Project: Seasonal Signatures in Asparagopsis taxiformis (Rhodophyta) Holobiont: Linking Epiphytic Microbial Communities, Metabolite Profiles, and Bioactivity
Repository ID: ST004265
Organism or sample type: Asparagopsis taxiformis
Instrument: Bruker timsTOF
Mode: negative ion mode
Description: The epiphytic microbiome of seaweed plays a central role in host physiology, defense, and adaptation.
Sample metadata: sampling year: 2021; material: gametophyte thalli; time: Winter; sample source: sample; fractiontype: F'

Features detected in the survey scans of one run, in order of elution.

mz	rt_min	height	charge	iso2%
255.2327	0.36	1.1e3	-	-
258.9278	0.47	4.2e3	-	-
342.8460	0.47	2.7e3	-	-
362.7503	0.50	4.2e3	-	-
474.6668	0.50	4.2e3	-	-
320.8432	0.50	4.1e3	-	-
240.8325	0.50	4.1e3	-	-
388.7508	0.50	4.0e3	-	-
322.8592	0.50	3.9e3	-	-
392.7481	0.50	3.9e3	-	-
118.9984	0.50	3.8e3	-	-
136.9244	0.50	3.6e3	-	-
450.7715	0.50	3.1e3	-	-
174.9030	0.50	2.6e3	-	-
386.7728	0.50	2.4e3	-	-
403.7990	0.53	4.0e3	-	-
300.8357	0.53	4.0e3	-	-
296.8227	0.53	4.0e3	-	-
310.8380	0.53	3.9e3	-	-
406.7821	0.53	3.7e3	-	-
226.8755	0.53	3.5e3	-	-
338.7521	0.53	3.4e3	-	-
618.5873	0.53	3.4e3	-	-
254.8283	0.53	3.3e3	-	-
117.9288	0.53	3.2e3	-	-
176.9002	0.53	2.8e3	-	-
322.8411	0.53	2.7e3	-	-
384.7748	0.53	2.6e3	-	-
406.7587	0.53	2.5e3	-	-
148.9649	0.56	1.3e3	-	-
267.8204	0.59	3.4e3	-	-
176.8497	0.59	2.7e3	-	-
290.8519	0.59	1.6e3	-	-
524.6013	0.63	2.0e3	-	-
234.9761	0.63	1.8e3	-	-
442.6766	0.65	2.5e3	-	-
290.7664	0.65	1.6e3	-	-
530.5952	0.67	2.0e3	-	-
528.5974	0.70	3.6e3	-	-
450.6859	0.72	2.1e3	-	-
